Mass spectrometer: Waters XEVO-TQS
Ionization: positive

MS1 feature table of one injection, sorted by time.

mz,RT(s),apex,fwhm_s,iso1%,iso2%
251.059,299,4.4e6,33,-,-
238.957,299,4.3e6,35,-,-
227.687,299,4.3e6,24,-,-
250.355,299,3.8e6,14,-,-
322.774,301,1.0e7,96,-,-
323.350,301,6.4e6,61,-,-
327.384,301,6.2e6,63,-,-
181.646,301,5.0e6,37,-,-
251.187,301,4.2e6,22,-,-
325.335,303,7.6e6,61,-,-
280.834,303,5.4e6,61,-,-
267.387,303,5.3e6,41,-,-
250.803,303,4.8e6,12,-,-
221.860,303,4.7e6,8,-,-
311.568,303,4.5e6,24,-,-
239.085,303,4.2e6,55,-,-
251.507,303,4.1e6,14,-,-
148.987,303,4.0e6,10,-,-
413.629,303,4.0e6,29,-,-
267.451,303,3.8e6,27,-,-
239.341,303,3.4e6,18,-,-
217.249,303,3.3e6,14,-,-
236.075,305,6.3e7,96,-,-
233.962,305,5.7e7,108,-,-
237.996,305,1.5e7,110,-,-
280.386,305,1.5e7,96,-,-
237.676,305,1.4e7,102,-,-
237.932,305,1.4e7,108,-,-
323.030,305,1.2e7,92,-,-
322.710,305,1.2e7,84,-,-
324.438,305,1.2e7,84,-,-
322.453,305,1.1e7,57,-,-
158.272,305,8.5e6,8,-,-
237.292,305,7.3e6,53,-,-
236.972,305,7.0e6,63,-,-
158.016,305,6.9e6,20,-,-
311.248,305,5.8e6,43,-,-
158.144,305,5.3e6,16,-,-
310.800,305,4.9e6,45,-,-
293.512,305,4.5e6,39,-,-
195.029,305,4.0e6,61,-,-
236.395,307,3.2e7,96,-,-
236.523,307,1.4e7,94,-,-
237.740,307,1.4e7,102,-,-
324.566,307,1.4e7,90,-,-
325.207,307,1.2e7,94,-,-
322.902,307,1.1e7,92,-,-
237.484,307,1.1e7,110,-,-
322.517,307,8.2e6,67,-,-
99.676,307,6.4e6,51,-,-
73.675,307,4.4e6,116,-,-
167.173,307,4.4e6,16,-,-
216.929,307,4.3e6,31,-,-
167.045,307,3.7e6,16,-,-
234.410,309,2.5e7,100,-,-
508.833,309,1.1e7,12,-,-
322.838,309,1.1e7,86,-,-
237.100,309,9.2e6,53,-,-
293.384,309,6.6e6,35,-,-
326.359,309,6.5e6,51,-,-
293.576,309,5.8e6,16,-,-
281.474,309,5.4e6,14,-,-
74.379,309,5.3e6,59,-,-
311.440,309,5.3e6,10,-,-
292.615,309,4.9e6,59,-,-
194.069,309,4.6e6,43,-,-
148.923,309,4.2e6,16,-,-
182.606,309,4.2e6,43,-,-
324.246,309,3.5e6,33,-,-
324.502,311,1.2e7,90,-,-
322.646,311,1.0e7,92,-,-
322.389,311,8.4e6,53,-,-
170.823,311,4.3e6,22,-,-
180.749,311,3.6e6,8,-,-
171.272,313,4.1e6,12,-,-
305.101,315,9.0e6,14,-,-
214.048,315,8.0e6,20,-,-
305.165,315,7.5e6,10,-,-
214.240,315,7.5e6,16,-,-
178.380,315,7.3e6,94,-,-
213.855,315,6.6e6,8,-,-
199.063,315,5.7e6,12,-,-
99.612,315,5.2e6,57,-,-
147.834,315,4.8e6,59,-,-
326.295,315,4.4e6,65,-,-
195.093,315,4.3e6,18,-,-
278.529,317,2.6e7,263,-,-
595.967,317,2.1e7,6,-,-
324.759,317,1.5e7,69,-,-
324.951,317,1.3e7,90,-,-
305.037,317,8.4e6,8,-,-
214.304,317,8.1e6,12,-,-
304.909,317,7.1e6,10,-,-
214.176,317,6.6e6,16,-,-
214.112,317,6.6e6,20,-,-
304.653,317,5.3e6,8,-,-
278.401,317,4.7e6,63,-,-
233.578,319,4.8e7,112,-,-
325.015,319,1.7e7,31,-,-
324.695,319,1.4e7,88,-,-
324.630,319,1.3e7,90,-,-
325.079,319,1.3e7,92,-,-
322.966,319,9.7e6,98,-,-
236.844,319,8.0e6,63,-,-
323.222,319,8.0e6,96,-,-
238.893,319,4.8e6,12,-,-
233.770,321,5.8e7,110,-,-
234.154,321,5.3e7,110,-,-
233.514,321,4.1e7,110,-,-
235.499,321,3.6e7,114,-,-
180.237,321,3.1e7,20,-,-
325.143,321,1.1e7,92,-,-
234.859,321,7.0e6,43,-,-
233.642,323,5.0e7,112,-,-
235.435,323,3.1e7,102,-,-
210.205,323,1.7e7,8,-,-
324.887,323,1.4e7,80,-,-
177.867,323,7.5e6,43,-,-
473.876,323,6.7e6,14,-,-
473.684,323,6.6e6,18,-,-
295.497,325,9.1e7,12,-,-
294.600,325,9.1e7,10,-,-
295.561,325,8.1e7,12,-,-
295.625,325,5.7e7,8,-,-
294.536,325,4.1e7,12,-,-
233.450,325,3.7e7,104,-,-
295.689,325,3.6e7,14,-,-
295.945,325,3.2e7,8,-,-
295.753,325,3.1e7,12,-,-
296.137,325,2.8e7,8,-,-
295.817,325,2.7e7,12,-,-
295.881,325,2.6e7,12,-,-
296.201,325,2.5e7,12,-,-
296.009,325,2.3e7,14,-,-
296.329,325,2.2e7,10,-,-
296.073,325,2.2e7,18,-,-
296.265,325,2.2e7,10,-,-
296.457,325,2.1e7,8,-,-
294.472,325,1.9e7,12,-,-
296.393,325,1.8e7,12,-,-
296.521,325,1.5e7,10,-,-
237.420,325,1.1e7,106,-,-
397.814,325,8.3e6,10,-,-
473.044,325,8.2e6,31,-,-
323.158,325,8.1e6,94,-,-
218.850,327,1.7e7,14,-,-
238.124,327,1.5e7,110,-,-
473.300,327,8.8e6,31,-,-
473.172,327,7.9e6,31,-,-
178.252,327,7.7e6,65,-,-
473.492,327,7.6e6,29,-,-
473.620,327,7.4e6,12,-,-
234.795,327,7.2e6,53,-,-
472.788,327,6.5e6,14,-,-
194.197,327,5.4e6,27,-,-
281.282,329,1.0e7,18,-,-
474.837,329,1.0e7,14,-,-
280.834,329,1.0e7,24,-,-
281.090,329,9.9e6,35,-,-
472.980,331,1.0e7,24,-,-
472.916,331,1.0e7,22,-,-
473.364,331,9.4e6,22,-,-
473.108,331,8.9e6,31,-,-
473.428,331,8.8e6,18,-,-
177.996,331,8.3e6,73,-,-
472.852,331,8.0e6,29,-,-
473.556,331,7.9e6,24,-,-
234.090,333,5.3e7,102,-,-
234.218,333,4.3e7,108,-,-
148.987,333,2.2e7,20,-,-
149.179,333,1.8e7,18,-,-
148.923,333,1.8e7,22,-,-
149.115,333,1.7e7,18,-,-
148.794,333,1.7e7,18,-,-
149.051,333,1.7e7,16,-,-
148.859,333,1.6e7,18,-,-
331.161,333,1.4e7,10,-,-
149.243,333,1.4e7,16,-,-
237.868,333,1.3e7,108,-,-
238.188,333,1.2e7,118,-,-
149.307,333,1.1e7,14,-,-
235.307,333,1.1e7,98,-,-
280.898,333,9.9e6,53,-,-
149.371,333,8.6e6,14,-,-
280.962,333,8.4e6,41,-,-
73.867,333,7.2e6,73,-,-
280.770,333,7.1e6,88,-,-
234.026,335,5.5e7,108,-,-
233.834,335,5.4e7,110,-,-
234.346,335,3.2e7,108,-,-
233.386,335,2.3e7,98,-,-
281.026,335,9.4e6,10,-,-
280.706,335,8.8e6,35,-,-
281.154,335,8.7e6,53,-,-
281.346,335,7.6e6,27,-,-
324.374,335,7.3e6,33,-,-
249.714,337,9.2e7,8,-,-
250.611,337,8.3e7,8,-,-
228.711,337,8.1e7,8,-,-
250.675,337,6.4e7,8,-,-
